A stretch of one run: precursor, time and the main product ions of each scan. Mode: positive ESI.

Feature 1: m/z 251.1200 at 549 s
{"mz": [223.017, 219.004, 233.161, 204.959, 207.031, 190.992, 209.096, 206.162, 215.171, 237.198, 193.223, 195.138, 221.114, 167.159, 208.103, 174.993], "intensity": [1.000, 0.210, 0.118, 0.082, 0.050, 0.045, 0.038, 0.027, 0.020, 0.018, 0.017, 0.015, 0.015, 0.012, 0.011, 0.010]}

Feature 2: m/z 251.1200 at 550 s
{"mz": [223.027, 219.088, 233.125, 205.055, 207.061, 191.031, 215.221, 209.043, 206.155, 224.116, 237.031, 194.210, 193.172, 208.020, 234.119], "intensity": [1.000, 0.176, 0.119, 0.059, 0.039, 0.038, 0.026, 0.026, 0.020, 0.014, 0.013, 0.013, 0.013, 0.011, 0.010]}

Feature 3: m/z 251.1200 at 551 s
{"mz": [223.057, 219.018, 233.148, 205.065, 190.985, 207.144, 208.878, 206.258, 221.089, 237.066, 215.206, 224.045, 167.206, 194.152, 175.006, 195.127], "intensity": [1.000, 0.207, 0.106, 0.075, 0.066, 0.062, 0.041, 0.025, 0.023, 0.016, 0.016, 0.014, 0.012, 0.010, 0.010, 0.010]}

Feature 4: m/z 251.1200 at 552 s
{"mz": [223.003, 218.961, 233.091, 204.996, 207.118, 190.990, 209.077, 206.233, 237.109, 193.180, 208.058, 215.141, 163.136, 174.979], "intensity": [1.000, 0.182, 0.119, 0.102, 0.039, 0.033, 0.028, 0.022, 0.022, 0.020, 0.014, 0.014, 0.012, 0.011]}

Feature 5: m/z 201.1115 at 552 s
{"mz": [183.070, 129.097, 111.089, 147.098, 169.057, 155.094, 173.077, 171.062, 145.176, 165.163, 159.152, 157.033, 186.070, 184.058, 101.140, 153.185, 172.095, 137.171, 143.118], "intensity": [1.000, 0.859, 0.257, 0.073, 0.069, 0.053, 0.045, 0.034, 0.029, 0.024, 0.022, 0.022, 0.020, 0.020, 0.020, 0.016, 0.013, 0.010, 0.010]}

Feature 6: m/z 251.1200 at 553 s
{"mz": [222.998, 218.971, 233.133, 204.935, 206.842, 190.960, 209.121, 237.013, 175.070, 193.238, 208.063, 195.076, 223.990, 215.266, 173.173, 220.948], "intensity": [1.000, 0.192, 0.125, 0.076, 0.071, 0.047, 0.037, 0.026, 0.018, 0.016, 0.016, 0.014, 0.011, 0.011, 0.010, 0.010]}

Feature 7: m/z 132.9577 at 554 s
{"mz": [88.931, 101.039, 87.084, 105.051, 90.051, 115.124, 119.147, 97.083, 79.085, 103.142, 91.121], "intensity": [1.000, 0.675, 0.223, 0.146, 0.053, 0.024, 0.018, 0.016, 0.012, 0.011, 0.011]}

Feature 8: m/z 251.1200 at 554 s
{"mz": [223.009, 218.969, 233.129, 204.936, 207.036, 191.022, 209.093, 215.130, 206.173, 194.188, 237.068, 175.072, 193.092], "intensity": [1.000, 0.179, 0.103, 0.075, 0.054, 0.041, 0.036, 0.014, 0.012, 0.012, 0.012, 0.011, 0.010]}

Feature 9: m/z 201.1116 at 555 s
{"mz": [183.080, 129.077, 111.063, 169.051, 147.141, 155.070, 171.139, 173.110, 101.134, 157.103, 165.126, 186.127, 159.122, 114.111, 143.121, 184.126, 187.188, 156.156], "intensity": [1.000, 0.924, 0.300, 0.080, 0.075, 0.051, 0.037, 0.036, 0.036, 0.035, 0.024, 0.023, 0.019, 0.016, 0.012, 0.012, 0.011, 0.010]}

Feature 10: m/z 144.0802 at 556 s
{"mz": [112.019, 98.121, 84.075, 116.129, 127.096, 126.081, 101.003, 117.100, 88.119, 111.095, 102.052, 115.071, 85.007, 99.089, 113.097, 109.069, 114.143, 103.091, 74.109, 128.136, 83.047, 129.073, 131.138, 136.017, 123.006], "intensity": [1.000, 0.598, 0.388, 0.382, 0.356, 0.355, 0.297, 0.171, 0.121, 0.117, 0.109, 0.103, 0.102, 0.100, 0.081, 0.059, 0.044, 0.043, 0.036, 0.031, 0.023, 0.020, 0.018, 0.016, 0.012]}

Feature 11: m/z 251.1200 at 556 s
{"mz": [223.038, 218.993, 205.009, 233.117, 190.952, 207.035, 209.031, 237.046, 206.167, 215.215, 221.022, 175.105, 147.097, 220.085], "intensity": [1.000, 0.163, 0.102, 0.079, 0.060, 0.049, 0.038, 0.031, 0.019, 0.018, 0.014, 0.013, 0.012, 0.010]}

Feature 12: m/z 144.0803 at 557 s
{"mz": [112.100, 98.121, 84.096, 100.986, 126.096, 116.128, 127.084, 117.130, 102.130, 88.106, 115.067, 111.151, 85.070, 103.125, 114.010, 113.138, 100.088, 129.143, 109.122, 128.053, 72.083, 82.100], "intensity": [1.000, 0.413, 0.341, 0.276, 0.263, 0.204, 0.191, 0.148, 0.107, 0.102, 0.084, 0.081, 0.070, 0.063, 0.059, 0.058, 0.057, 0.049, 0.043, 0.032, 0.031, 0.012]}

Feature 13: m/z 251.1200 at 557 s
{"mz": [222.990, 219.003, 204.970, 233.116, 207.030, 190.951, 208.988, 147.082, 206.171, 237.125, 215.204, 177.183, 221.066, 217.174, 175.071, 194.998, 234.131, 179.038], "intensity": [1.000, 0.184, 0.153, 0.139, 0.054, 0.051, 0.043, 0.038, 0.028, 0.020, 0.019, 0.018, 0.018, 0.016, 0.014, 0.011, 0.010, 0.010]}

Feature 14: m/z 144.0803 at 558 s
{"mz": [112.123, 98.126, 84.106, 126.115, 127.140, 101.047, 116.060, 115.097, 100.067, 113.051, 102.023, 111.123, 99.118, 117.103, 85.087, 109.145, 103.047, 128.111, 110.147, 129.127, 134.923, 105.105, 114.117, 90.120], "intensity": [1.000, 0.598, 0.402, 0.375, 0.361, 0.333, 0.285, 0.184, 0.125, 0.124, 0.109, 0.108, 0.092, 0.089, 0.083, 0.058, 0.050, 0.040, 0.019, 0.019, 0.018, 0.017, 0.013, 0.012]}

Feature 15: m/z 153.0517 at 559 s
{"mz": [121.038, 135.041, 125.107, 111.088, 107.139, 97.066, 136.061, 139.031, 123.047, 95.076, 83.075, 122.107, 108.025, 137.047, 57.044], "intensity": [1.000, 0.699, 0.379, 0.130, 0.118, 0.060, 0.057, 0.046, 0.040, 0.027, 0.017, 0.016, 0.013, 0.010, 0.010]}

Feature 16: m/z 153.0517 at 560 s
{"mz": [121.106, 135.111, 125.117, 107.145, 136.159, 139.163, 123.074, 149.193], "intensity": [1.000, 0.692, 0.427, 0.101, 0.061, 0.053, 0.036, 0.010]}

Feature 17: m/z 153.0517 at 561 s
{"mz": [121.091, 135.067, 125.129, 107.096, 93.080, 139.056, 136.114, 123.059, 137.155, 95.080, 83.089, 122.145], "intensity": [1.000, 0.569, 0.281, 0.096, 0.067, 0.065, 0.044, 0.039, 0.027, 0.026, 0.014, 0.012]}

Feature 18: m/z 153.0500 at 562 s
{"mz": [121.090, 135.082, 125.079, 111.119, 107.133, 109.070, 139.035, 122.979, 136.052, 97.135], "intensity": [1.000, 0.644, 0.326, 0.153, 0.122, 0.075, 0.074, 0.044, 0.041, 0.039]}

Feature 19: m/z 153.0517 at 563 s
{"mz": [121.084, 135.067, 125.093, 107.091, 111.138, 139.046, 136.165, 95.061, 110.111, 79.109, 124.136, 117.118], "intensity": [1.000, 0.761, 0.425, 0.119, 0.118, 0.091, 0.056, 0.055, 0.016, 0.013, 0.011, 0.011]}

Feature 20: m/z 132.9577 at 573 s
{"mz": [88.936, 100.996, 105.048, 87.074, 86.085, 88.056, 89.951, 115.112, 97.124, 116.103, 118.966], "intensity": [1.000, 0.652, 0.175, 0.146, 0.107, 0.070, 0.041, 0.031, 0.024, 0.023, 0.015]}

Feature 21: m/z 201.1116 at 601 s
{"mz": [183.100, 129.054, 111.099, 169.059, 173.082, 147.131, 101.088, 155.068, 159.073, 157.134, 165.134, 171.033, 184.123, 153.014, 145.143, 187.144, 185.152, 139.063, 141.106, 156.150], "intensity": [1.000, 0.918, 0.302, 0.105, 0.096, 0.077, 0.058, 0.052, 0.046, 0.040, 0.038, 0.036, 0.031, 0.019, 0.015, 0.015, 0.010, 0.010, 0.010, 0.010]}

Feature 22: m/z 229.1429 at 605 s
{"mz": [211.144, 147.087, 129.102, 193.137, 111.113, 197.051, 201.072, 186.087, 183.091, 187.116, 202.168, 169.162, 199.186, 185.104, 212.140, 155.061, 173.136, 215.225], "intensity": [1.000, 0.393, 0.312, 0.097, 0.062, 0.062, 0.048, 0.031, 0.027, 0.023, 0.021, 0.018, 0.017, 0.016, 0.016, 0.012, 0.011, 0.010]}

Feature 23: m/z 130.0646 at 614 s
{"mz": [84.053, 74.061, 102.133, 87.014, 112.101, 86.093, 98.115, 113.145, 85.075, 99.125, 103.057, 97.123, 58.077, 101.033, 109.116, 105.108, 95.124], "intensity": [1.000, 0.854, 0.595, 0.490, 0.347, 0.245, 0.215, 0.206, 0.143, 0.142, 0.100, 0.065, 0.050, 0.041, 0.028, 0.016, 0.013]}

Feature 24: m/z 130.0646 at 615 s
{"mz": [84.121, 74.068, 102.115, 87.013, 112.142, 98.130, 85.078, 86.020, 113.125, 88.102, 99.042, 101.102, 71.080, 56.938, 109.106, 100.032, 60.057], "intensity": [1.000, 0.564, 0.426, 0.425, 0.326, 0.194, 0.154, 0.136, 0.130, 0.115, 0.082, 0.055, 0.040, 0.030, 0.028, 0.015, 0.014]}

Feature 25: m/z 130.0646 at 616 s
{"mz": [84.055, 74.075, 102.120, 86.975, 98.103, 103.106, 86.095, 88.122, 85.106, 98.973, 101.126, 70.034, 100.118, 110.053, 89.092, 130.064, 97.033, 68.922], "intensity": [1.000, 0.644, 0.633, 0.521, 0.228, 0.178, 0.166, 0.161, 0.135, 0.092, 0.090, 0.072, 0.044, 0.026, 0.018, 0.015, 0.013, 0.011]}

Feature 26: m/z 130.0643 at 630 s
{"mz": [84.026, 102.097, 74.101, 87.079, 98.094, 113.090, 88.114, 91.061, 69.064, 57.075, 70.077, 99.079, 71.088, 100.984, 95.057], "intensity": [1.000, 0.509, 0.313, 0.168, 0.164, 0.120, 0.116, 0.055, 0.039, 0.032, 0.031, 0.029, 0.020, 0.020, 0.011]}

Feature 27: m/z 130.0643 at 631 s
{"mz": [84.082, 102.104, 113.140, 86.081, 87.071, 88.103, 112.137, 99.124, 107.144, 103.116, 105.118, 101.025, 91.123, 110.044, 114.146, 71.017], "intensity": [1.000, 0.346, 0.338, 0.327, 0.312, 0.173, 0.149, 0.146, 0.084, 0.064, 0.057, 0.031, 0.021, 0.021, 0.019, 0.013]}

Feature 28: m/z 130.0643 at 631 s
{"mz": [84.117, 86.064, 98.108, 112.147, 103.067, 113.147, 87.063, 85.021, 99.123, 71.063], "intensity": [1.000, 0.295, 0.247, 0.233, 0.202, 0.198, 0.138, 0.103, 0.065, 0.022]}

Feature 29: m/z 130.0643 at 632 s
{"mz": [84.078, 102.114, 87.053, 112.152, 113.124, 85.093, 98.125, 103.074, 99.081, 111.065, 100.090, 89.102, 115.052], "intensity": [1.000, 0.592, 0.335, 0.281, 0.216, 0.145, 0.136, 0.120, 0.054, 0.045, 0.038, 0.032, 0.031]}

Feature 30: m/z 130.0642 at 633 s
{"mz": [84.060, 98.109, 99.111, 87.050, 85.042, 86.081, 74.053, 88.079, 113.088, 91.117, 121.045, 96.939, 58.081], "intensity": [1.000, 0.352, 0.318, 0.293, 0.245, 0.212, 0.160, 0.142, 0.068, 0.044, 0.042, 0.021, 0.014]}

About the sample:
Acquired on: LTQ Orbitrap Velos (Thermo Scientific)
Run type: pooled QC
Title: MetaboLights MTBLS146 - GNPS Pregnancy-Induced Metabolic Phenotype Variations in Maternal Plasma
